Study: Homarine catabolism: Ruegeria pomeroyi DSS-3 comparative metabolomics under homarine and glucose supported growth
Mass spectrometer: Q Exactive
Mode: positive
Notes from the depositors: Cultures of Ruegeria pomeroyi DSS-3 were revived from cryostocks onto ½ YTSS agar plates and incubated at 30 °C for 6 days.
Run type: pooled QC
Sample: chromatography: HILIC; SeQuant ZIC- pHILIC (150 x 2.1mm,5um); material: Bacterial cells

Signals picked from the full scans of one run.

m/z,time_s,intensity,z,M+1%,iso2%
267.1440,109,2.5e5,-,-,-
284.1704,110,3.3e5,1,12,-
344.2280,113,3.4e5,1,17,-
185.1730,113,2.3e5,-,-,-
190.0322,113,2.2e5,1,11,-
300.2017,114,3.0e5,1,14,-
272.1857,120,5.0e5,1,14,-
151.0915,120,2.5e5,1,6,-
296.1704,120,2.1e5,1,15,-
239.1491,121,3.0e5,1,12,-
370.1709,125,2.1e5,1,14,-
102.0918,127,8.2e5,1,7,-
240.0867,127,1.9e5,1,13,-
195.1228,127,1.2e7,1,9,1
114.0917,127,4.3e6,1,7,-
212.1493,127,2.2e6,1,9,-
133.0861,127,3.5e5,-,-,-
130.0864,127,2.4e5,-,-,-
246.2065,127,2.2e5,1,15,-
177.1122,127,2.2e5,1,12,-
312.2017,127,2.2e5,-,-,-
89.0603,127,1.8e5,-,-,-
284.1339,128,2.7e5,-,-,-
239.1391,129,6.9e5,-,-,-
138.0914,131,1.8e5,-,-,-
213.0734,132,5.2e5,-,-,-
284.1704,133,1.9e6,1,13,2
267.1439,133,9.5e5,1,13,-
135.0966,133,5.0e5,1,17,-
249.1334,133,3.8e5,-,-,-
110.0604,133,2.7e5,-,-,-
202.1802,134,5.6e6,1,12,1
151.0966,134,2.0e6,1,6,2
168.1231,134,1.0e6,1,5,17
314.1851,134,4.5e5,-,-,-
264.1079,134,2.7e5,-,-,-
315.1907,134,1.9e5,-,-,-
99.0446,134,1.8e5,-,-,-
98.0718,135,2.0e6,1,4,21
101.0714,135,1.0e6,-,-,-
112.0873,135,9.0e5,-,-,-
97.0765,135,6.4e5,-,-,-
140.0819,135,5.8e5,-,-,-
73.0767,135,5.8e5,-,-,-
110.0717,135,5.4e5,-,-,-
122.0715,135,4.9e5,-,-,-
137.0822,135,4.1e5,1,9,22
124.0871,135,3.9e5,-,-,-
136.0870,135,3.2e5,-,-,-
95.0609,135,3.1e5,-,-,-
154.0975,135,2.8e5,-,-,-
123.0667,135,2.4e5,-,-,-
126.0664,135,2.3e5,-,-,-
163.0978,135,2.3e5,1,14,-
217.1196,135,2.2e5,-,-,-
132.1021,135,2.1e5,-,-,-
179.0928,135,2.1e5,-,-,-
117.0662,135,2.0e5,-,-,-
85.0766,135,1.9e5,-,-,-
102.0666,135,1.9e5,-,-,-
164.0932,135,1.9e5,-,-,-
141.0771,135,1.9e5,-,-,-
125.0711,135,1.9e5,-,-,-
125.0824,135,1.8e5,-,-,-
169.1084,135,1.8e5,-,-,-
84.0562,135,1.8e5,-,-,-
86.0607,140,3.6e5,-,-,-
60.0452,140,2.8e5,-,-,-
100.0762,140,2.7e5,-,-,-
61.0404,140,2.3e5,-,-,-
62.0608,140,2.2e5,-,-,-
141.1135,140,2.0e5,-,-,-
112.0873,145,5.5e5,-,-,-
122.0715,145,5.1e5,-,-,-
97.0765,145,4.5e5,-,-,-
110.0716,145,4.2e5,-,-,-
137.0823,145,4.0e5,-,-,-
124.0871,145,3.1e5,-,-,-
136.0870,145,3.1e5,-,-,-
217.1196,145,2.5e5,-,-,-
123.0667,145,2.4e5,-,-,-
149.0823,145,2.0e5,-,-,-
154.0975,145,1.8e5,-,-,-
164.0932,145,1.8e5,-,-,-
200.2374,151,1.1e6,1,14,1
88.0763,152,1.8e5,-,-,-
72.0815,153,2.2e5,-,-,-
123.0555,165,4.5e5,-,-,-
234.0771,187,7.2e5,1,8,-
98.0718,200,4.3e5,-,-,-
73.0767,200,2.7e5,-,-,-
124.0395,202,5.1e5,1,7,-
171.0844,208,2.0e6,1,8,1
153.0738,209,9.7e5,1,9,-
170.0812,222,1.6e6,-,-,-
152.0706,222,2.2e5,-,-,-
194.0674,239,2.2e5,1,8,-
98.0718,241,9.3e5,-,-,-
122.0715,241,5.0e5,-,-,-
112.0873,241,4.8e5,-,-,-
